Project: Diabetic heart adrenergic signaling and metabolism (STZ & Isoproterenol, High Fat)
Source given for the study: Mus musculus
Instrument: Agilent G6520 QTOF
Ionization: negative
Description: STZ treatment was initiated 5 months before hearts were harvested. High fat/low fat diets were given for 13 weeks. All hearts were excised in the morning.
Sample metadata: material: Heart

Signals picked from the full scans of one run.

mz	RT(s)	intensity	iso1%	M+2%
708.368	1592	6.3e2	-	-
603.325	1592	5.7e2	-	-
560.298	1592	5.7e2	-	-
637.347	1593	1.2e3	-	-
592.331	1593	1.2e3	-	-
639.333	1593	1.2e3	-	-
289.911	1593	1.1e3	-	-
811.415	1593	1.0e3	-	-
649.348	1593	9.7e2	-	-
499.276	1593	9.5e2	-	-
703.360	1593	9.3e2	-	-
644.351	1593	9.0e2	-	-
814.416	1593	8.6e2	-	-
728.380	1593	8.5e2	-	-
192.070	1593	8.2e2	-	-
694.349	1593	7.5e2	-	-
548.301	1593	7.4e2	-	-
855.443	1593	7.2e2	-	-
557.302	1593	6.8e2	-	-
834.425	1593	6.2e2	-	-
715.373	1594	1.3e3	-	-
662.354	1594	1.3e3	-	-
657.349	1594	1.2e3	-	-
683.351	1594	1.1e3	-	-
618.345	1594	1.1e3	-	-
423.275	1594	1.1e3	-	-
655.355	1594	1.1e3	-	-
476.317	1594	1.1e3	-	-
754.381	1594	9.8e2	-	-
684.352	1594	8.8e2	-	-
361.192	1594	8.6e2	-	-
721.363	1594	8.4e2	74	-
738.361	1594	8.3e2	-	-
726.389	1594	8.0e2	-	-
600.327	1594	7.7e2	-	-
784.410	1594	7.6e2	-	-
486.257	1594	7.5e2	-	-
541.288	1594	7.5e2	-	-
797.405	1594	7.3e2	76	-
801.410	1594	7.1e2	-	-
704.375	1594	7.0e2	-	-
696.361	1594	7.0e2	-	-
601.326	1594	6.7e2	-	-
191.019	1594	6.3e2	-	-
648.337	1594	6.3e2	-	-
542.290	1594	5.8e2	-	-
729.368	1595	1.3e3	58	63
517.277	1595	1.1e3	49	-
659.357	1595	1.0e3	-	-
658.350	1595	9.9e2	-	-
665.345	1595	9.9e2	-	-
625.358	1595	9.8e2	-	-
680.347	1595	9.8e2	-	-
651.358	1595	9.8e2	-	-
716.378	1595	9.7e2	-	-
543.301	1595	9.0e2	-	-
938.995	1595	8.8e2	-	-
799.412	1595	8.5e2	-	-
470.252	1595	8.5e2	-	-
837.425	1595	8.0e2	-	-
813.407	1595	7.6e2	-	-
718.377	1595	7.5e2	-	-
705.365	1595	6.6e2	-	-
770.384	1595	6.6e2	-	-
780.400	1595	6.4e2	-	-
577.307	1595	6.3e2	-	-
670.339	1595	6.0e2	-	-
787.401	1595	5.7e2	-	-
462.271	1596	1.3e3	-	-
739.381	1596	1.3e3	71	78
685.357	1596	1.2e3	62	-
711.353	1596	1.1e3	-	-
713.362	1596	1.1e3	-	-
491.275	1596	1.0e3	-	-
297.825	1596	9.8e2	-	-
684.343	1596	9.7e2	-	-
767.374	1596	9.6e2	-	-
676.352	1596	8.6e2	-	-
771.380	1596	8.6e2	-	-
751.380	1596	8.5e2	70	-
829.413	1596	8.2e2	-	-
772.384	1596	8.1e2	-	-
839.422	1596	8.1e2	-	-
667.327	1596	8.0e2	-	-
815.389	1596	7.6e2	-	-
773.393	1596	7.3e2	-	-
768.388	1596	7.3e2	-	-
606.324	1596	7.3e2	-	-
794.394	1596	6.9e2	-	-
876.434	1596	6.8e2	71	-
759.384	1596	6.7e2	-	-
774.386	1596	6.5e2	-	-
812.404	1596	6.3e2	-	-
747.378	1596	5.7e2	-	-
609.358	1597	1.2e3	-	-
505.276	1597	1.2e3	-	-
725.382	1597	1.1e3	-	-
736.364	1597	1.1e3	-	-
656.349	1597	1.1e3	-	-
529.289	1597	1.0e3	-	-
723.363	1597	9.7e2	69	-
582.361	1597	9.5e2	-	-
707.368	1597	9.0e2	-	-
631.339	1597	8.3e2	-	-
470.259	1597	8.1e2	-	-
751.362	1597	8.0e2	-	-
795.392	1597	8.0e2	-	-
817.414	1597	7.8e2	-	-
779.388	1597	7.7e2	-	-
857.428	1597	7.4e2	86	73
865.426	1597	7.2e2	-	-
623.355	1597	6.8e2	-	-
602.317	1597	6.8e2	-	-
777.366	1597	6.7e2	-	-
901.432	1597	6.3e2	78	-
790.369	1597	6.2e2	-	-
758.390	1597	6.0e2	-	-
855.429	1597	5.8e2	-	-
737.361	1598	1.2e3	-	-
847.429	1598	1.1e3	50	-
809.426	1598	9.4e2	-	-
759.370	1598	7.6e2	-	-
775.385	1598	7.5e2	-	-
544.298	1598	7.5e2	-	-
464.277	1598	6.9e2	-	-
901.451	1598	6.8e2	-	-
299.820	1598	6.7e2	-	-
575.319	1598	6.7e2	-	-
745.378	1598	6.7e2	-	-
813.416	1598	6.6e2	-	-
290.903	1598	6.5e2	-	-
891.423	1598	6.5e2	-	-
803.404	1598	6.4e2	-	-
867.417	1598	6.2e2	-	-
929.465	1598	5.7e2	-	-
423.276	1599	1.2e3	-	-
176.896	1599	1.0e3	-	-
448.271	1599	9.5e2	-	-
845.415	1599	9.4e2	-	-
692.351	1599	8.5e2	-	-
875.436	1599	8.3e2	-	-
777.381	1599	8.2e2	-	-
531.301	1599	8.2e2	-	-
850.406	1599	7.2e2	-	-
601.335	1599	7.0e2	-	-
304.173	1599	6.8e2	-	-
624.361	1599	6.7e2	-	-
833.386	1599	6.2e2	-	-
610.349	1599	6.2e2	-	-
485.272	1599	6.1e2	-	-
822.404	1599	6.1e2	-	-
814.400	1599	5.8e2	-	-
221.082	1600	7.3e2	-	-
749.365	1600	7.1e2	-	-
672.342	1600	7.1e2	-	-
339.033	1600	7.0e2	-	-
589.356	1600	6.9e2	-	-
776.373	1600	5.9e2	-	-
513.295	1601	1.0e3	-	-
450.303	1601	1.0e3	-	-
268.901	1601	1.0e3	-	-
499.282	1601	9.4e2	-	-
593.339	1601	8.7e2	-	-
883.426	1601	7.6e2	-	-
417.265	1601	7.4e2	-	-
579.323	1601	6.5e2	-	-
909.438	1601	6.3e2	-	-
766.388	1601	6.3e2	-	-
793.391	1602	1.2e3	-	-
209.935	1602	1.1e3	-	-
792.378	1602	9.7e2	-	-
444.248	1602	9.7e2	-	-
849.411	1602	9.3e2	-	-
819.397	1602	7.8e2	-	-
638.341	1602	7.8e2	-	-
283.264	1602	7.6e2	-	-
831.398	1602	7.1e2	-	-
845.400	1602	6.9e2	-	-
391.244	1602	6.9e2	-	-
731.359	1602	6.8e2	-	-
939.450	1602	6.4e2	-	-
370.868	1602	6.1e2	-	-
707.358	1602	6.0e2	-	-
621.351	1603	7.8e2	-	-
885.418	1603	6.7e2	-	-
805.365	1603	6.3e2	-	-
717.387	1604	8.4e2	-	-
474.277	1604	6.2e2	-	-
731.372	1604	6.0e2	-	-
138.941	1604	5.9e2	-	-
564.350	1604	5.8e2	-	-
275.222	1605	9.9e2	-	-
608.377	1605	9.4e2	-	-
418.246	1605	8.8e2	-	-
406.248	1605	8.6e2	-	-
249.034	1605	7.6e2	-	-
531.295	1605	7.5e2	-	-
364.239	1605	7.3e2	-	-
514.294	1605	5.9e2	-	-
313.912	1605	5.9e2	-	-
620.335	1605	5.9e2	-	-
392.233	1605	5.7e2	-	-
505.283	1606	1.0e3	-	-
548.299	1606	7.7e2	-	-
593.345	1606	6.9e2	-	-
230.917	1606	6.8e2	-	-
404.233	1607	1.1e3	-	-
293.890	1607	9.5e2	-	-
445.279	1607	9.5e2	-	-
365.890	1607	5.8e2	-	-
318.153	1607	5.8e2	-	-
408.281	1608	1.1e3	-	-
349.024	1608	8.7e2	-	-
517.280	1608	8.5e2	-	-
565.321	1608	8.3e2	59	-
177.042	1608	7.2e2	-	-
369.118	1608	6.2e2	-	-
447.022	1609	1.1e3	-	-
455.132	1609	7.9e2	-	-
349.077	1609	7.4e2	-	-
563.344	1609	6.5e2	-	-
509.136	1610	1.3e3	-	-
499.288	1610	8.0e2	-	-
430.998	1610	8.0e2	-	-
347.212	1610	7.7e2	-	-
405.014	1610	6.7e2	-	-
400.054	1610	6.5e2	-	-
430.251	1610	5.9e2	-	-
479.264	1610	5.7e2	-	-
217.103	1610	5.6e2	-	-
453.000	1611	1.1e3	-	-
530.323	1611	1.0e3	-	-
403.015	1611	1.0e3	-	-
451.303	1611	9.6e2	-	-
709.362	1611	9.0e2	-	-
701.374	1611	7.8e2	-	-
470.262	1611	7.1e2	-	-
419.275	1611	7.1e2	-	-
315.062	1611	7.1e2	-	-
352.858	1611	6.0e2	-	-
257.819	1611	5.8e2	-	-
208.072	1612	9.7e2	-	-
117.039	1612	7.1e2	-	-
347.086	1612	6.5e2	-	-
700.394	1612	5.7e2	-	-
564.337	1612	5.6e2	-	-
275.110	1613	1.2e3	-	-
318.886	1613	1.1e3	-	-
380.907	1613	9.7e2	-	-
444.133	1613	8.5e2	-	-
791.391	1613	7.8e2	-	-
313.907	1613	7.4e2	-	-
192.070	1613	6.6e2	-	-
299.819	1613	6.5e2	-	-
265.149	1613	6.0e2	-	-
414.255	1613	5.6e2	-	-
260.922	1614	1.3e3	-	-
268.903	1614	1.1e3	-	-
521.114	1614	1.0e3	-	-
490.305	1614	9.2e2	-	-
270.899	1614	8.5e2	-	-
397.864	1614	6.5e2	-	-
330.920	1615	1.2e3	34	-
316.880	1615	7.5e2	-	-
364.234	1615	6.4e2	-	-
332.909	1615	6.0e2	-	-
293.894	1616	7.9e2	-	-
401.049	1617	9.3e2	-	-
609.351	1617	7.8e2	-	-
278.155	1617	7.4e2	-	-
379.917	1617	7.0e2	-	-
281.247	1617	6.8e2	-	-
315.253	1617	6.1e2	-	-
984.243	1617	5.7e2	-	-
233.048	1618	1.2e3	-	-
445.286	1618	8.9e2	-	-
111.001	1618	7.6e2	-	-
242.180	1618	5.8e2	-	-
394.978	1619	1.1e3	-	-
958.242	1619	7.8e2	-	-
681.352	1619	6.4e2	-	-
390.250	1620	1.1e3	-	-
417.266	1620	6.6e2	-	-
984.131	1620	5.7e2	-	-
98.953	1621	6.4e2	-	-
313.904	1621	5.6e2	-	-
998.596	1622	9.9e2	-	-
321.077	1622	8.6e2	-	-
637.346	1622	6.7e2	-	-
423.043	1622	6.5e2	-	-
711.349	1622	6.4e2	-	-
1123.544	1623	1.1e3	-	-
185.156	1623	8.0e2	-	-
592.333	1623	7.8e2	-	-
460.238	1623	6.3e2	-	-
444.245	1624	8.8e2	-	-
241.216	1624	7.3e2	-	-
1010.002	1624	6.2e2	-	-
661.370	1624	5.6e2	-	-
379.923	1624	5.6e2	-	-
467.124	1625	1.1e3	-	-
318.148	1625	9.6e2	-	-
120.038	1625	7.1e2	-	-
291.090	1626	1.1e3	-	-
998.479	1626	9.6e2	-	-
505.276	1626	6.2e2	-	-
663.347	1627	7.7e2	-	-
280.908	1627	6.7e2	-	-
477.284	1627	6.3e2	-	-
499.286	1627	5.6e2	-	-
271.099	1628	7.0e2	-	-
219.847	1628	7.0e2	-	-
208.070	1628	6.9e2	-	-
366.891	1628	6.8e2	-	-
365.225	1628	6.7e2	-	-
621.347	1628	6.0e2	-	-
1123.667	1629	8.0e2	-	-
208.074	1629	7.8e2	-	-
316.881	1629	7.2e2	-	-
996.011	1629	6.9e2	-	-
197.957	1629	6.3e2	-	-
335.193	1630	8.4e2	-	-
383.071	1630	7.8e2	-	-
691.979	1630	6.3e2	-	-
350.861	1631	1.1e3	-	-
503.286	1631	1.1e3	-	-
360.128	1631	6.9e2	-	-
1100.038	1631	6.2e2	-	-
195.031	1631	5.9e2	-	-
408.281	1632	8.1e2	-	-
385.064	1632	6.0e2	-	-
594.963	1633	9.3e2	-	-
213.188	1633	8.1e2	-	-
470.258	1633	5.7e2	-	-
523.100	1634	7.4e2	-	-
490.297	1634	6.5e2	-	-
247.044	1635	1.2e3	-	-
120.038	1635	7.4e2	-	-
515.280	1635	6.8e2	-	-
291.092	1636	1.1e3	-	-
297.244	1636	6.8e2	-	-
290.904	1636	6.2e2	-	-
517.282	1636	5.7e2	-	-
260.921	1637	1.2e3	-	-
380.902	1637	8.4e2	-	-
177.041	1637	7.9e2	-	-
311.913	1637	6.9e2	-	-
440.871	1637	6.8e2	-	-
699.381	1637	6.2e2	-	-
619.342	1637	5.8e2	-	-
134.971	1637	5.7e2	-	-
330.920	1638	1.2e3	-	-
580.964	1638	1.2e3	-	-
479.296	1638	8.9e2	-	-
711.935	1638	7.8e2	-	-
530.973	1638	7.4e2	-	-
418.249	1638	6.7e2	-	-
449.293	1639	1.1e3	-	-
569.095	1639	9.2e2	-	-
644.963	1639	9.1e2	-	-
479.304	1639	7.5e2	-	-
428.144	1639	7.5e2	-	-
475.304	1639	7.3e2	-	-
297.823	1639	7.1e2	-	-
309.104	1639	6.2e2	-	-
480.975	1640	8.1e2	-	-
311.909	1640	6.5e2	-	-
673.367	1641	1.1e3	-	-
396.863	1641	1.1e3	-	-
397.228	1641	7.9e2	-	-
505.277	1641	6.9e2	-	-
242.960	1641	5.7e2	-	-
643.367	1642	7.4e2	-	-
580.076	1642	6.5e2	-	-
304.171	1642	5.8e2	-	-
242.218	1644	9.5e2	-	-
488.280	1644	8.3e2	-	-
694.961	1644	6.6e2	-	-
569.098	1645	1.1e3	43	-
380.906	1645	7.9e2	-	-
581.078	1645	7.9e2	-	-
636.220	1645	6.5e2	-	-
647.076	1645	6.1e2	-	-
268.905	1645	5.8e2	-	-
337.902	1646	1.1e3	-	-
367.233	1646	9.3e2	-	-
302.928	1646	7.2e2	-	-
587.112	1646	7.1e2	-	-
230.985	1646	6.9e2	-	-
593.134	1646	5.9e2	-	-
463.120	1647	1.2e3	-	-
489.279	1647	1.1e3	-	-
473.279	1647	9.5e2	-	-
513.294	1647	6.1e2	-	-
463.276	1648	8.7e2	-	-
411.244	1648	6.7e2	-	-
828.990	1649	1.2e3	-	-
332.271	1649	7.5e2	-	-
345.082	1649	5.9e2	-	-
499.287	1649	5.9e2	-	-
